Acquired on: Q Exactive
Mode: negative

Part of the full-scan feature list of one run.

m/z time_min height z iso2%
391.069 7.02 5.4e5 - -
390.073 7.02 1.5e5 - -
290.069 7.02 6.3e4 - -
178.072 7.02 4.9e4 - -
125.900 7.02 4.3e4 - -
255.013 7.04 7.5e4 - -
130.993 7.04 4.3e4 - -
163.019 7.07 1.0e5 - -
392.074 7.07 9.3e4 1 -
162.971 7.07 6.7e4 - -
127.999 7.07 5.5e4 - -
191.029 7.07 4.5e4 - -
170.010 7.07 4.2e4 - -
292.032 7.09 8.2e4 - -
343.053 7.11 3.5e5 - -
354.069 7.11 1.1e5 - -
259.057 7.12 1.9e5 - -
551.106 7.12 1.1e5 - -
325.042 7.12 9.0e4 - -
203.024 7.12 6.5e4 - -
218.080 7.12 5.6e4 - -
217.003 7.12 5.3e4 - -
374.067 7.12 4.4e4 - -
137.034 7.12 4.3e4 - -
132.982 7.12 4.3e4 - -
121.030 7.14 5.5e5 - -
201.026 7.14 5.0e5 - -
141.017 7.14 1.8e5 - -
499.095 7.14 6.6e4 - -
669.097 7.14 5.5e4 1 -
459.057 7.14 5.0e4 - -
320.063 7.17 3.1e5 - -
307.067 7.17 2.0e5 - -
302.052 7.17 1.8e5 1 -
234.976 7.17 7.5e4 - -
281.249 7.19 7.4e4 - -
119.035 7.19 3.7e5 - -
338.074 7.19 3.2e5 1 -
519.080 7.19 1.4e5 - -
855.136 7.19 1.3e5 - -
335.080 7.19 9.3e4 - -
174.993 7.19 6.6e4 - -
292.068 7.19 6.5e4 - -
933.165 7.19 6.4e4 - -
425.075 7.19 6.2e4 - -
332.063 7.19 5.6e4 - -
915.155 7.19 4.7e4 - -
537.091 7.19 4.2e4 - -
436.079 7.21 2.3e5 - -
347.079 7.21 6.3e4 - -
518.082 7.21 4.4e4 - -
436.091 7.22 4.1e5 1 8
134.049 7.22 3.0e5 - -
305.070 7.22 1.4e5 - -
318.065 7.22 1.2e5 1 -
381.085 7.22 9.3e4 - -
276.034 7.22 6.2e4 - -
932.172 7.22 6.0e4 - -
287.052 7.22 5.2e4 - -
256.046 7.22 5.1e4 - -
179.056 7.22 4.3e4 - -
453.105 7.24 4.7e5 - -
221.067 7.24 3.1e5 - -
348.075 7.24 2.2e5 1 17
468.105 7.24 1.6e5 - -
493.101 7.24 1.5e5 1 -
435.095 7.24 1.4e5 - -
481.101 7.24 1.4e5 1 -
491.085 7.24 1.1e5 - -
291.054 7.24 1.1e5 - -
346.060 7.24 1.0e5 - -
349.053 7.24 8.2e4 - -
251.078 7.24 7.7e4 - -
283.058 7.24 6.6e4 - -
348.063 7.24 6.4e4 - -
237.062 7.24 5.5e4 - -
536.107 7.24 5.1e4 - -
246.031 7.24 5.1e4 - -
407.064 7.24 4.8e5 - -
157.026 7.24 4.8e5 - -
247.046 7.24 4.4e5 - -
127.004 7.24 4.3e5 - -
293.052 7.24 4.1e5 1 -
288.976 7.24 3.9e5 1 -
118.015 7.24 3.4e5 - -
393.084 7.24 3.4e5 - -
247.027 7.24 3.2e5 - -
124.004 7.24 3.2e5 - -
116.035 7.24 3.1e5 - -
207.051 7.24 2.9e5 - -
236.005 7.24 2.8e5 - -
321.064 7.24 2.6e5 1 -
365.054 7.24 2.2e5 - -
277.057 7.24 2.2e5 1 -
269.078 7.24 2.1e5 - -
394.069 7.24 2.1e5 - -
319.048 7.24 2.0e5 - -
173.046 7.24 2.0e5 - -
231.051 7.24 1.9e5 - -
319.031 7.24 1.9e5 - -
